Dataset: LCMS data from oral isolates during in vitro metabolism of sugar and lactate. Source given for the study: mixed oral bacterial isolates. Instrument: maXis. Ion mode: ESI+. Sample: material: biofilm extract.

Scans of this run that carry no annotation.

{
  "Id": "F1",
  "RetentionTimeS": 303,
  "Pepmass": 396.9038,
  "masses": [247.926, 396.899, 257.920, 249.924, 259.915, 303.061, 199.946, 376.996, 188.995, 248.928, 228.917, 165.002, 369.266, 202.087],
  "heights": [999, 495, 452, 278, 120, 109, 99, 96, 95, 92, 90, 88, 86, 85]
}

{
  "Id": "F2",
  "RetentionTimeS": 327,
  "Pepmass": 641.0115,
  "masses": [641.012, 518.020, 506.912, 553.927, 350.098, 389.428, 461.873, 240.003, 454.923, 478.926, 465.447, 540.017, 579.401, 597.140],
  "heights": [999, 960, 659, 640, 621, 611, 572, 534, 534, 534, 524, 514, 495, 466]
}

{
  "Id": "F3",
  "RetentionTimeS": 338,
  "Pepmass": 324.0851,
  "masses": [157.097, 237.017, 299.090, 275.030, 253.054, 291.107, 194.009, 303.289, 245.089, 322.269, 267.267, 114.057, 158.102, 283.259],
  "heights": [999, 227, 163, 149, 124, 120, 116, 109, 103, 101, 99, 91, 87, 85]
}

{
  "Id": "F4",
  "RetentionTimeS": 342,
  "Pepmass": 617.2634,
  "masses": [599.245, 477.992, 393.968, 540.014, 255.106, 582.235, 617.263, 326.161, 349.874, 476.000, 508.192, 286.039, 212.920, 272.915],
  "heights": [999, 759, 674, 632, 590, 523, 518, 475, 445, 445, 439, 433, 421, 409]
}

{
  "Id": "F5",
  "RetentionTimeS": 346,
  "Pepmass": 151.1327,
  "masses": [135.104, 134.096, 151.131, 120.081, 136.108, 138.089, 132.003, 91.056, 108.082],
  "heights": [999, 234, 210, 170, 121, 63, 41, 38, 36]
}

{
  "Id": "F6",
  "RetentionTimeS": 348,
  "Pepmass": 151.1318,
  "masses": [135.104, 134.095, 136.106, 120.079, 151.131, 128.984, 104.010, 122.093, 110.979, 137.111, 149.120, 108.080, 122.059, 105.056],
  "heights": [999, 396, 206, 172, 136, 55, 39, 37, 35, 32, 32, 32, 32, 31]
}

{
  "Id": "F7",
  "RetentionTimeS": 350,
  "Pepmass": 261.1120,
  "masses": [261.109, 100.990, 248.020, 146.921, 201.011, 200.972, 228.141, 112.990, 249.118, 134.973, 128.988, 132.083, 130.999, 171.943],
  "heights": [999, 123, 76, 66, 66, 64, 62, 61, 60, 52, 50, 49, 48, 48]
}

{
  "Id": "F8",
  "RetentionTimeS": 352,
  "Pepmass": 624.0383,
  "masses": [622.030, 540.004, 477.989, 393.969, 413.978, 475.993, 455.987, 558.016, 624.033],
  "heights": [999, 119, 79, 53, 45, 44, 40, 37, 36]
}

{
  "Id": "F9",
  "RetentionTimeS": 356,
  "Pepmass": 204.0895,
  "masses": [202.215, 131.066, 167.003, 188.146, 185.212, 162.038, 165.947, 98.940, 145.065, 175.005, 160.960, 160.988, 178.992, 130.069],
  "heights": [999, 151, 147, 136, 130, 126, 126, 124, 120, 120, 111, 109, 109, 107]
}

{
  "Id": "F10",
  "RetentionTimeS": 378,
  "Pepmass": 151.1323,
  "masses": [135.104, 134.096, 151.130, 136.108, 120.081, 122.094, 107.073, 137.112, 121.085, 149.118, 106.066, 110.975],
  "heights": [999, 364, 280, 146, 83, 41, 40, 35, 34, 32, 32, 31]
}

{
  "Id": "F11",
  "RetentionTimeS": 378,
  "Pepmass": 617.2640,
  "masses": [617.258, 297.120, 269.938, 540.003, 599.260, 298.119, 558.026, 581.245, 312.836, 515.490, 579.243, 269.125, 534.155, 209.107],
  "heights": [999, 873, 407, 387, 363, 324, 308, 308, 284, 284, 280, 276, 265, 261]
}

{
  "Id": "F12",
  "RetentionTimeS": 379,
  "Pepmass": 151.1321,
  "masses": [135.104, 134.096, 151.132, 136.107, 120.081, 128.988, 137.109],
  "heights": [999, 409, 232, 134, 116, 46, 31]
}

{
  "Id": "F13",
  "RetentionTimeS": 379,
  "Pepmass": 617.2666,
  "masses": [297.121, 581.232, 455.987, 540.006, 274.928, 475.982, 599.254, 207.788, 323.839, 134.071, 155.101, 309.948, 415.976, 131.051],
  "heights": [999, 737, 732, 689, 502, 497, 481, 470, 465, 417, 411, 406, 390, 358]
}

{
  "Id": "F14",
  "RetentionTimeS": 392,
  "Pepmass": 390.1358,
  "masses": [153.067, 185.037, 390.135, 141.050, 308.078, 109.079, 186.042, 267.267, 348.996, 172.121, 108.070, 120.979, 364.999, 318.014],
  "heights": [999, 732, 484, 341, 254, 215, 180, 156, 156, 152, 148, 145, 143, 141]
}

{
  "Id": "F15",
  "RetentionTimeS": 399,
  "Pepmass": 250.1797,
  "masses": [250.176, 195.992, 175.005, 100.986, 219.042, 221.002, 177.976, 242.944, 207.000, 215.007, 215.977, 141.154, 184.990, 111.981],
  "heights": [999, 159, 129, 127, 121, 117, 115, 115, 109, 105, 99, 93, 75, 66]
}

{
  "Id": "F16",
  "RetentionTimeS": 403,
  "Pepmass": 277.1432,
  "masses": [277.139, 201.044, 109.100, 219.985, 231.932, 133.983, 191.061, 169.984, 131.087, 237.123, 212.950, 203.079, 173.048, 257.107],
  "heights": [999, 410, 139, 133, 133, 126, 122, 120, 114, 114, 111, 105, 103, 103]
}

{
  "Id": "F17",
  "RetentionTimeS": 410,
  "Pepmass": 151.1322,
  "masses": [135.105, 134.097, 151.132, 120.079, 136.106, 121.084, 148.107, 106.069, 91.054],
  "heights": [999, 405, 305, 97, 88, 45, 44, 40, 34]
}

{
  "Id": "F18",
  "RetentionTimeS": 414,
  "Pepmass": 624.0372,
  "masses": [622.030, 540.007, 477.987, 455.987, 558.016, 393.970, 413.974, 351.960],
  "heights": [999, 117, 62, 57, 54, 53, 45, 30]
}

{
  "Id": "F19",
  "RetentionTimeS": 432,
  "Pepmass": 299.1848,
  "masses": [299.182, 249.977, 131.003, 278.111, 260.006, 185.965, 237.067, 257.243, 185.065, 211.167, 197.122, 239.230, 251.051, 107.083],
  "heights": [999, 162, 139, 135, 133, 126, 124, 120, 118, 110, 108, 108, 108, 104]
}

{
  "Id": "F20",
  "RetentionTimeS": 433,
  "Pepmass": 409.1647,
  "masses": [409.161, 137.016, 240.990, 373.088, 111.082, 323.225, 100.020, 178.933, 341.239, 112.990, 369.985, 267.970, 359.250, 178.085],
  "heights": [999, 162, 138, 132, 130, 125, 123, 121, 114, 112, 110, 108, 108, 106]
}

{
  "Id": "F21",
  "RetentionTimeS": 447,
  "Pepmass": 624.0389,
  "masses": [622.029, 540.005, 477.988, 475.994, 455.986, 393.971, 558.018, 624.030, 415.972, 331.953],
  "heights": [999, 109, 61, 55, 47, 39, 37, 31, 31, 31]
}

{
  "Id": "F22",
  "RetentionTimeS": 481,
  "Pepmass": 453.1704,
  "masses": [453.166, 451.217, 335.015, 202.906, 414.912, 436.043, 224.116, 254.144, 359.077, 359.254, 115.033, 245.994, 280.033, 288.989],
  "heights": [999, 102, 99, 98, 95, 94, 92, 92, 92, 92, 91, 88, 88, 88]
}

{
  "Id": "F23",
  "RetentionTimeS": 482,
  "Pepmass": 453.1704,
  "masses": [453.164, 255.959, 434.304, 226.941, 435.337, 374.062, 329.205, 370.165, 280.033, 298.028, 368.100, 319.197, 147.054, 212.149],
  "heights": [999, 134, 126, 121, 116, 114, 111, 111, 107, 97, 97, 96, 94, 94]
}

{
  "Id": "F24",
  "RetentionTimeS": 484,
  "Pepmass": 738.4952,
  "masses": [437.192, 438.194, 644.009, 645.009, 630.398, 396.474, 532.864, 355.916, 720.602, 441.203, 630.893, 437.104, 339.155, 404.919],
  "heights": [999, 283, 233, 79, 63, 62, 60, 56, 52, 51, 51, 48, 47, 47]
}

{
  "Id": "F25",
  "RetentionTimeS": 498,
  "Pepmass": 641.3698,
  "masses": [585.669, 525.904, 465.855, 548.467, 515.007, 164.921, 587.984, 213.068, 437.449, 496.501, 356.163, 151.012, 608.485, 343.110],
  "heights": [999, 971, 943, 901, 886, 858, 830, 816, 788, 788, 774, 760, 746, 732]
}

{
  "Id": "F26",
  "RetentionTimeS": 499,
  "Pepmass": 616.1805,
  "masses": [616.175, 557.159, 558.156, 614.182, 133.093, 421.942, 359.103, 451.652, 449.890, 567.781, 409.228, 557.001, 446.086, 258.916],
  "heights": [999, 437, 189, 181, 126, 101, 91, 88, 86, 85, 83, 83, 80, 77]
}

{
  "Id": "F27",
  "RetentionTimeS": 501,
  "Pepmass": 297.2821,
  "masses": [282.280, 100.079, 265.250, 121.106, 247.986, 214.990, 214.914, 255.154, 257.988, 245.993, 295.121, 238.962, 221.114, 166.173],
  "heights": [999, 263, 240, 149, 141, 135, 133, 133, 133, 128, 124, 118, 116, 114]
}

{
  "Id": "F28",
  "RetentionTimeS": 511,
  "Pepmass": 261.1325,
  "masses": [261.132, 222.188, 234.931, 220.937, 221.120, 214.142, 214.891, 184.949, 254.948, 175.028, 204.141, 119.024, 213.013, 171.010],
  "heights": [999, 170, 132, 124, 120, 116, 112, 110, 110, 108, 106, 104, 104, 100]
}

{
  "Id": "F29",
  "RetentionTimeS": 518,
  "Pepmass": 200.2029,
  "masses": [200.201, 128.952, 114.090, 158.971, 131.980, 131.003, 169.079, 165.087, 174.986, 115.959, 181.988, 153.081, 140.960, 176.976],
  "heights": [999, 318, 259, 221, 204, 175, 164, 148, 135, 129, 129, 120, 116, 116]
}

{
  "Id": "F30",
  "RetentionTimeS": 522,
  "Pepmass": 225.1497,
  "masses": [225.148, 101.953, 142.979, 180.123, 100.926, 185.011, 158.067, 186.958, 158.962, 140.045, 160.086, 123.119, 134.939, 169.087],
  "heights": [999, 186, 132, 126, 116, 110, 106, 101, 98, 95, 93, 87, 87, 87]
}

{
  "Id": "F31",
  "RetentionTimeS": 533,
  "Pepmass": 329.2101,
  "masses": [289.153, 290.159, 307.167, 264.049, 254.097, 231.015, 305.289, 245.891, 145.101, 293.949, 195.102, 235.914, 291.761, 260.941],
  "heights": [999, 324, 231, 150, 136, 134, 131, 129, 126, 126, 124, 124, 119, 110]
}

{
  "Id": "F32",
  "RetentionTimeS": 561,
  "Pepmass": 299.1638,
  "masses": [299.162, 258.278, 247.241, 134.006, 169.105, 260.722, 209.995, 169.015, 147.081, 229.117, 194.949, 271.136, 259.281, 177.086],
  "heights": [999, 213, 135, 107, 103, 94, 92, 91, 89, 85, 83, 82, 80, 76]
}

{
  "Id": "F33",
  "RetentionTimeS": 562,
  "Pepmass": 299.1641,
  "masses": [299.162, 258.275, 139.913, 267.120, 275.264, 281.196, 151.139, 163.114, 155.042, 261.130, 211.995, 175.076, 199.122, 265.153],
  "heights": [999, 295, 140, 140, 128, 119, 113, 113, 108, 108, 102, 99, 99, 99]
}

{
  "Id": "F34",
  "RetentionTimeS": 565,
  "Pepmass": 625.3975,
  "masses": [622.028, 623.031, 625.388, 540.009, 393.971, 477.990, 475.992, 351.961, 558.014, 541.007, 290.929, 395.967, 455.984, 331.958],
  "heights": [999, 433, 113, 112, 103, 93, 85, 82, 64, 60, 57, 55, 54, 53]
}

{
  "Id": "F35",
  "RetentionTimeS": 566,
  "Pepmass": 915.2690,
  "masses": [294.240, 644.014, 295.242, 645.014, 831.995, 731.009, 822.847, 291.029, 296.242, 481.211, 288.999, 306.940, 354.243, 699.470],
  "heights": [999, 171, 150, 45, 37, 36, 35, 34, 34, 32, 32, 32, 32, 32]
}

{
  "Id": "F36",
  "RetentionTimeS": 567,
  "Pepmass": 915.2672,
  "masses": [294.240, 295.242, 644.010, 135.006, 645.029, 315.004, 455.679, 553.761, 672.569, 544.963, 365.269, 344.135, 613.917, 556.946],
  "heights": [999, 210, 163, 70, 57, 47, 44, 44, 44, 40, 38, 37, 35, 34]
}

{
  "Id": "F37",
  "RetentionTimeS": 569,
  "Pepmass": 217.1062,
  "masses": [217.104, 100.990, 186.974, 155.064],
  "heights": [999, 109, 95, 78]
}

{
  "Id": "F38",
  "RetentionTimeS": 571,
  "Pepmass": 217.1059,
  "masses": [217.106, 135.108, 194.003, 190.968, 142.073],
  "heights": [999, 156, 154, 121, 112]
}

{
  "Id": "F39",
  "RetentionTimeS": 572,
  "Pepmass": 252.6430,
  "masses": [136.931, 118.920, 154.942, 118.983, 222.107, 165.172, 102.922, 163.142, 104.997, 110.975, 206.062, 190.965, 194.991, 174.946],
  "heights": [999, 839, 348, 197, 197, 173, 164, 154, 148, 145, 139, 136, 136, 133]
}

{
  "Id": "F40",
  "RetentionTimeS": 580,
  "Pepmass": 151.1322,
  "masses": [135.104, 134.097, 151.131, 136.108, 120.081, 106.065],
  "heights": [999, 285, 162, 113, 88, 33]
}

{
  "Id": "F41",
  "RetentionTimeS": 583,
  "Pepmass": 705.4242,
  "masses": [705.421, 365.136, 366.144, 644.010, 645.016, 703.370, 497.855, 661.769, 450.989, 492.960, 396.862, 563.542, 356.983, 620.282],
  "heights": [999, 697, 307, 207, 133, 132, 90, 89, 86, 85, 83, 81, 79, 78]
}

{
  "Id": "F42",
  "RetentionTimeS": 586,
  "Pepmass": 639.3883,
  "masses": [639.384, 341.205, 338.949, 342.217, 337.104, 338.113, 610.377, 338.272, 337.269, 290.228, 596.331, 599.944, 531.289, 161.099],
  "heights": [999, 784, 329, 295, 266, 232, 223, 218, 215, 200, 195, 180, 177, 157]
}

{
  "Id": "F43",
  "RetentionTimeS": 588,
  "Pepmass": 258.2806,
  "masses": [258.280, 256.299, 223.048, 225.092, 111.076, 214.984, 178.998, 228.981, 184.930, 97.990, 127.150, 149.045, 121.063, 196.921],
  "heights": [999, 196, 132, 127, 119, 117, 115, 115, 113, 107, 105, 105, 104, 104]
}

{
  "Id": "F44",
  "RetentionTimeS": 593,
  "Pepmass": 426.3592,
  "masses": [426.356, 145.111, 312.924, 367.274, 188.914, 295.244, 314.927, 265.266, 247.128, 103.038, 198.968, 321.962, 407.326, 136.918],
  "heights": [999, 105, 103, 101, 95, 93, 93, 92, 89, 85, 82, 81, 81, 79]
}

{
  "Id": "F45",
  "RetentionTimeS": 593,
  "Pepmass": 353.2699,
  "masses": [353.265, 331.307, 291.002, 139.106, 351.339, 249.075, 109.075, 156.971, 283.038, 128.092, 279.168, 350.705, 229.988, 344.298],
  "heights": [999, 173, 154, 144, 144, 141, 135, 133, 127, 122, 122, 122, 116, 110]
}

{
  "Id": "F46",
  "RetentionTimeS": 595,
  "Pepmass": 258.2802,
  "masses": [258.279, 256.298, 187.085, 174.897, 219.110, 240.275, 143.950, 130.998, 179.037, 256.262, 238.925, 252.940, 178.173, 156.139],
  "heights": [999, 222, 157, 152, 140, 140, 126, 119, 110, 108, 103, 103, 98, 96]
}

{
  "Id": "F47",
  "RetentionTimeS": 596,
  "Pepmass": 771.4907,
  "masses": [771.485, 616.973, 353.262, 557.941, 724.437, 769.038, 216.914, 460.941, 538.793, 680.862, 727.880, 743.328, 362.933, 600.412],
  "heights": [999, 141, 131, 113, 113, 109, 103, 103, 103, 103, 100, 100, 97, 97]
}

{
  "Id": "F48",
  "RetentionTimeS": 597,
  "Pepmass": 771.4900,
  "masses": [771.485, 462.729, 184.074, 698.917, 353.255, 599.813, 718.397, 301.127, 391.095, 767.537, 698.822, 714.482, 566.842, 628.999],
  "heights": [999, 118, 105, 97, 94, 94, 92, 89, 87, 87, 86, 83, 81, 78]
}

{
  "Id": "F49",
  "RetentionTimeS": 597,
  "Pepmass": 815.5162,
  "masses": [815.509, 184.072, 135.001, 185.071, 813.670, 643.997, 133.979, 733.707, 704.790, 642.836, 745.821, 264.175, 519.266, 571.762],
  "heights": [999, 408, 107, 81, 81, 72, 66, 65, 62, 61, 61, 60, 60, 59]
}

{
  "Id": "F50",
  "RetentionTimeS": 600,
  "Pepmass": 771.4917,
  "masses": [771.482, 499.134, 549.862, 677.978, 577.348, 704.785, 583.745, 757.568, 445.288, 538.950, 327.242, 334.061, 713.009, 477.786],
  "heights": [999, 55, 53, 50, 47, 47, 46, 45, 44, 44, 42, 42, 42, 41]
}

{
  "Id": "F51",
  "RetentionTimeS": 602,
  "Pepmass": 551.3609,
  "masses": [327.225, 139.113, 271.156, 127.037, 231.057, 457.980, 215.086, 450.840, 217.087, 169.085, 211.002, 201.101, 310.857, 343.224],
  "heights": [999, 692, 644, 624, 586, 576, 567, 567, 557, 548, 548, 528, 528, 528]
}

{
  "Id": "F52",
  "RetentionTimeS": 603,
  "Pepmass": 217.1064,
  "masses": [217.105, 131.000, 117.059, 107.048, 194.965, 177.001, 133.926],
  "heights": [999, 192, 110, 106, 106, 99, 85]
}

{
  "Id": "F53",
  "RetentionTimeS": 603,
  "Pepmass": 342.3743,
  "masses": [342.373, 174.190, 261.957, 250.900, 301.206, 248.199, 230.246, 188.960, 156.174, 286.315, 167.997, 324.341, 212.237, 299.892],
  "heights": [999, 183, 160, 137, 131, 125, 120, 114, 112, 110, 106, 102, 100, 100]
}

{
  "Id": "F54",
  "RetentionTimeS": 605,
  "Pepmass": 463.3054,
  "masses": [463.304, 361.112, 444.411, 158.092, 240.972, 421.215, 440.246, 141.052, 244.127, 327.180, 435.308, 216.168, 371.971, 440.852],
  "heights": [999, 100, 89, 88, 86, 85, 85, 83, 83, 80, 80, 79, 77, 77]
}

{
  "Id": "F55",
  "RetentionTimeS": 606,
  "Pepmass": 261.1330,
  "masses": [261.130, 222.187, 259.283, 240.997, 167.028, 153.024, 223.185, 238.120, 245.117, 218.197, 220.024, 133.974, 259.088, 162.048],
  "heights": [999, 160, 148, 102, 99, 93, 93, 93, 83, 78, 75, 74, 74, 71]
}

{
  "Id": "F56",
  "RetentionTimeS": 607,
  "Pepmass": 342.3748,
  "masses": [342.375, 230.251, 306.874, 156.137, 174.184, 131.973, 257.234, 313.209, 310.298, 258.798, 296.202, 333.869, 240.234, 298.340],
  "heights": [999, 391, 391, 368, 339, 327, 321, 310, 298, 280, 275, 275, 269, 257]
}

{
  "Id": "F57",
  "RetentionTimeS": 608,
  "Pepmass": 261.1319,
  "masses": [261.133, 237.068, 245.108, 219.109, 135.075, 208.110, 171.000, 203.144, 241.111, 231.076, 259.278, 223.949, 204.113, 219.997],
  "heights": [999, 120, 92, 91, 87, 86, 84, 82, 82, 78, 78, 74, 73, 71]
}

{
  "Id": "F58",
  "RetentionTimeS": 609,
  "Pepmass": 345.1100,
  "masses": [345.107, 156.137, 343.373, 239.021, 343.223, 325.223, 163.083, 193.889, 305.251, 329.147, 164.078, 286.309, 100.078, 157.148],
  "heights": [999, 175, 28, 26, 25, 23, 21, 20, 19, 19, 18, 18, 17, 17]
}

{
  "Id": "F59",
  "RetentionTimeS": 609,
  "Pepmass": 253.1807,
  "masses": [253.179, 93.075, 123.077, 140.046, 95.091, 140.021, 196.092, 163.989, 250.941, 213.225, 206.934, 209.925, 175.107, 193.127],
  "heights": [999, 113, 104, 98, 79, 79, 78, 76, 75, 72, 71, 71, 70, 70]
}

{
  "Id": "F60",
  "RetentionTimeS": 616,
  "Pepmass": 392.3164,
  "masses": [392.312, 388.000, 367.757, 357.235, 279.976, 227.946, 207.955, 308.990, 349.018, 173.948, 369.014, 390.289, 184.072, 205.100],
  "heights": [999, 197, 170, 167, 156, 135, 131, 131, 126, 124, 124, 124, 121, 121]
}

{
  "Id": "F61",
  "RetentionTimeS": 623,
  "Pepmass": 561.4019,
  "masses": [561.395, 318.184, 351.212, 194.935, 302.929, 139.142, 333.182, 559.438, 335.266, 193.083, 358.907, 316.950, 346.851, 511.140],
  "heights": [999, 201, 157, 146, 135, 128, 128, 126, 119, 115, 110, 108, 108, 108]
}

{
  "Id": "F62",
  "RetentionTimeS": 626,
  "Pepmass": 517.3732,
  "masses": [517.371, 210.049, 292.270, 214.917, 379.253, 178.170, 448.161, 289.144, 411.954, 160.045, 303.959, 134.997, 369.228, 329.219],
  "heights": [999, 143, 134, 130, 130, 126, 124, 119, 119, 117, 117, 115, 115, 113]
}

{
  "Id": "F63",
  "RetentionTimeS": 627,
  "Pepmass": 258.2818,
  "masses": [258.280, 171.099, 186.917, 114.998, 192.064, 225.163, 213.182, 256.262, 243.848, 254.256, 227.982, 238.984, 255.164],
  "heights": [999, 141, 139, 120, 114, 106, 102, 97, 73, 73, 68, 58, 48]
}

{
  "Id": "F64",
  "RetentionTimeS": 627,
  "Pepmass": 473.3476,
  "masses": [473.346, 279.234, 254.929, 443.267, 262.925, 130.964, 137.130, 408.870, 116.053, 330.000, 251.897, 436.829, 442.969, 173.079],
  "heights": [999, 107, 98, 95, 92, 89, 87, 87, 86, 80, 79, 71, 71, 70]
}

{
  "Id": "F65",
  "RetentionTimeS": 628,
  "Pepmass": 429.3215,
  "masses": [429.319, 407.282, 216.929, 359.960, 384.179, 426.821, 220.967, 268.952, 413.288, 244.075, 425.051, 421.922, 232.075, 386.171],
  "heights": [999, 90, 89, 85, 83, 83, 82, 80, 80, 79, 79, 76, 75, 75]
}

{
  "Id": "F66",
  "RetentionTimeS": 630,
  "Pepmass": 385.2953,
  "masses": [337.212, 364.038, 233.226, 237.212, 156.943, 383.223, 191.136, 210.962, 301.210, 240.938, 344.032, 355.162, 316.943, 283.266],
  "heights": [999, 935, 871, 743, 730, 730, 717, 717, 692, 679, 679, 653, 640, 628]
}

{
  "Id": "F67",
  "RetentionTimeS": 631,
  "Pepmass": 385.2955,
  "masses": [385.293, 328.234, 369.002, 216.153, 186.922, 225.125, 329.241, 366.373, 197.198, 383.350, 273.024, 173.080, 202.127, 172.066],
  "heights": [999, 139, 135, 121, 113, 107, 107, 106, 104, 104, 102, 98, 97, 95]
}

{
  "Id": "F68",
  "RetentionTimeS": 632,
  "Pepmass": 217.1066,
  "masses": [217.106, 161.109, 117.934, 148.009, 164.112, 174.989, 181.051, 175.933, 147.956, 145.896, 128.984, 188.127],
  "heights": [999, 101, 99, 98, 92, 92, 81, 72, 70, 69, 65, 58]
}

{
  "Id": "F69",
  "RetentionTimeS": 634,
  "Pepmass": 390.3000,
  "masses": [390.295, 260.954, 377.666, 242.954, 358.010, 165.054, 388.294, 154.940, 350.888, 330.253, 363.184, 264.259, 285.034, 330.988],
  "heights": [999, 150, 126, 107, 107, 105, 105, 103, 101, 99, 96, 92, 92, 92]
}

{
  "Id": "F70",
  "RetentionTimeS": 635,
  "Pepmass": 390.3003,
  "masses": [390.297, 360.009, 364.258, 349.010, 286.124, 329.256, 322.276, 107.966, 134.978, 316.858, 370.253, 359.937, 336.802, 388.306],
  "heights": [999, 117, 75, 67, 63, 63, 59, 58, 58, 56, 55, 54, 53, 52]
}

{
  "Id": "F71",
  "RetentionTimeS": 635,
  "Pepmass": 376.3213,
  "masses": [376.317, 333.916, 319.916, 314.044, 212.004, 90.973, 172.113, 188.919, 331.973, 178.056, 374.362, 332.158, 313.206, 271.205],
  "heights": [999, 151, 140, 138, 132, 118, 107, 107, 107, 105, 105, 101, 99, 87]
}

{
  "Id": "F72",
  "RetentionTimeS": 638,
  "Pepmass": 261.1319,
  "masses": [261.129, 135.082, 190.963, 259.292, 259.091, 154.077, 177.017, 222.149, 113.031, 250.947, 213.909, 197.990, 222.187, 259.275],
  "heights": [999, 147, 126, 122, 115, 107, 107, 102, 98, 98, 96, 94, 92, 83]
}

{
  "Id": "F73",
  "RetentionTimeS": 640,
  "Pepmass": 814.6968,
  "masses": [184.073, 811.663, 185.080, 593.925, 812.694, 814.692, 468.961, 392.884, 454.932, 679.907, 226.950, 372.893, 510.114, 742.780],
  "heights": [999, 307, 214, 208, 186, 166, 141, 130, 130, 126, 124, 117, 115, 113]
}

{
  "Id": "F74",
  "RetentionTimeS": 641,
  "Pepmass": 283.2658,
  "masses": [283.267, 173.099, 239.005, 261.082, 154.960, 239.754, 197.139, 165.044, 194.105, 139.111, 202.130, 265.257, 234.181, 185.133],
  "heights": [999, 270, 254, 237, 209, 205, 197, 188, 188, 180, 180, 172, 160, 135]
}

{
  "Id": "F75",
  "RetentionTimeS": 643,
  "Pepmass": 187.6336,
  "masses": [100.007, 149.121, 166.122, 98.001, 163.941, 170.122, 145.923, 105.937, 179.128, 145.956, 168.031, 116.947, 134.095, 134.960],
  "heights": [999, 661, 422, 402, 396, 363, 357, 337, 337, 318, 253, 246, 246, 246]
}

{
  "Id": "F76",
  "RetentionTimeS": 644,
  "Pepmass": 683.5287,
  "masses": [338.234, 683.525, 356.247, 384.243, 357.251, 339.241, 637.522, 374.253, 386.240, 638.517, 385.243, 322.267, 308.229, 340.232],
  "heights": [999, 717, 639, 457, 327, 321, 279, 261, 217, 163, 136, 107, 100, 98]
}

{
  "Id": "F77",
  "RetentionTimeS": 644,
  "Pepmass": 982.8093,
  "masses": [384.240, 683.521, 684.531, 338.232, 402.245, 637.522, 385.249, 685.523, 356.248, 619.491, 357.241, 384.722, 532.327, 685.203],
  "heights": [999, 737, 537, 430, 250, 194, 186, 176, 157, 134, 123, 102, 90, 89]
}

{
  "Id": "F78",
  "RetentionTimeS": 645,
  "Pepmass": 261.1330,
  "masses": [261.132, 259.086, 220.127, 219.071, 151.005, 203.144, 259.283, 165.960, 207.115, 222.181, 222.142, 206.108, 155.084, 237.920],
  "heights": [999, 134, 130, 122, 114, 108, 108, 103, 103, 99, 91, 85, 79, 62]
}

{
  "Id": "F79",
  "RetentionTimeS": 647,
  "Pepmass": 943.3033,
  "masses": [322.273, 323.276, 644.008, 645.013, 324.277, 562.487, 394.946, 884.864, 896.386, 639.329, 855.616, 883.846, 762.858, 270.989],
  "heights": [999, 161, 144, 52, 43, 41, 40, 40, 38, 37, 35, 35, 35, 34]
}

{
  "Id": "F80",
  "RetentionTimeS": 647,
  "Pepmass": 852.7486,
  "masses": [322.274, 553.454, 554.466, 158.964, 644.007, 323.275, 203.065, 209.087, 146.982, 556.473, 621.753, 264.282, 789.756, 135.005],
  "heights": [999, 746, 350, 190, 183, 168, 160, 155, 153, 145, 145, 143, 143, 140]
}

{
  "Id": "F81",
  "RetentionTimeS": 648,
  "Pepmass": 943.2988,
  "masses": [322.272, 323.274, 644.012, 324.275, 792.314, 540.925, 322.336, 377.836, 571.244, 888.960, 323.929, 898.879, 871.859, 828.916],
  "heights": [999, 302, 221, 85, 43, 41, 38, 37, 37, 37, 36, 36, 35, 34]
}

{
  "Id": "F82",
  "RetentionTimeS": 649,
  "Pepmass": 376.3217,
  "masses": [376.319, 287.182, 194.011, 332.673, 259.099, 319.247, 264.140, 131.003, 250.043, 374.297, 317.216, 276.954, 357.758, 242.027],
  "heights": [999, 93, 91, 91, 85, 83, 82, 79, 75, 69, 66, 63, 63, 60]
}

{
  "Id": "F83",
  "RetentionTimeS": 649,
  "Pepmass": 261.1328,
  "masses": [261.131, 259.278, 220.934, 194.938, 203.137, 135.008, 222.187, 209.087, 136.930, 165.159, 219.116, 240.188, 199.148, 203.065],
  "heights": [999, 190, 109, 107, 102, 100, 98, 90, 88, 84, 84, 84, 81, 81]
}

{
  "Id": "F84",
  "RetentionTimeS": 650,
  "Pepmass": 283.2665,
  "masses": [164.972, 198.948, 131.088, 226.905, 139.029, 159.115, 109.102, 237.077, 181.172, 266.253, 198.903, 259.086, 214.923, 219.210],
  "heights": [999, 749, 712, 687, 674, 662, 624, 600, 575, 562, 550, 512, 500, 462]
}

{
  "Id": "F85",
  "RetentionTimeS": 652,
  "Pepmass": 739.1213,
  "masses": [172.117, 739.116, 401.022, 116.053, 403.015, 173.115, 419.032, 430.938, 644.005, 626.407, 190.083, 292.910, 324.893, 528.879],
  "heights": [999, 716, 558, 367, 337, 276, 200, 148, 135, 127, 122, 122, 122, 122]
}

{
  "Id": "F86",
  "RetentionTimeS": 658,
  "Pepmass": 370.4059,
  "masses": [370.405, 230.252, 333.927, 247.022, 301.203, 325.317, 188.007, 327.225, 285.074, 245.903, 359.243, 199.176, 189.160, 219.063],
  "heights": [999, 188, 148, 141, 139, 137, 135, 135, 133, 130, 130, 126, 124, 124]
}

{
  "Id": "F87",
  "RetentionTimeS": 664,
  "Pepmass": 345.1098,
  "masses": [345.106, 184.075, 250.257, 201.974, 343.217, 156.138, 287.323, 312.727, 285.205, 343.294, 157.140, 154.938, 255.861, 313.128],
  "heights": [999, 189, 154, 101, 96, 87, 78, 78, 77, 77, 74, 68, 67, 67]
}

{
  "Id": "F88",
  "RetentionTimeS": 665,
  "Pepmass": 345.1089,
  "masses": [345.107, 156.136, 286.303, 257.068, 184.074, 249.276, 309.910, 239.245, 240.247, 204.124, 157.140, 185.076, 301.894, 210.973],
  "heights": [999, 204, 72, 62, 55, 51, 51, 47, 45, 45, 43, 43, 41, 40]
}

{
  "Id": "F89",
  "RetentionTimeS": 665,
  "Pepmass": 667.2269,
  "masses": [345.106, 346.109, 156.139, 347.106],
  "heights": [999, 211, 110, 61]
}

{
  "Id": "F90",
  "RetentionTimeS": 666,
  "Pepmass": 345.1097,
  "masses": [345.106, 156.137, 184.069, 278.081, 343.242, 250.252, 231.118, 184.938, 247.090, 157.140, 312.252, 319.919, 335.157, 179.992],
  "heights": [999, 284, 44, 30, 30, 24, 23, 21, 21, 21, 20, 20, 20, 18]
}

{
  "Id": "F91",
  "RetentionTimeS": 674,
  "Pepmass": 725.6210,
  "masses": [374.304, 375.308, 376.317, 451.881, 643.981, 471.741, 667.011, 682.936, 164.020, 355.968, 495.101, 674.103, 375.260, 302.971],
  "heights": [999, 190, 157, 153, 150, 141, 141, 141, 136, 136, 136, 136, 134, 132]
}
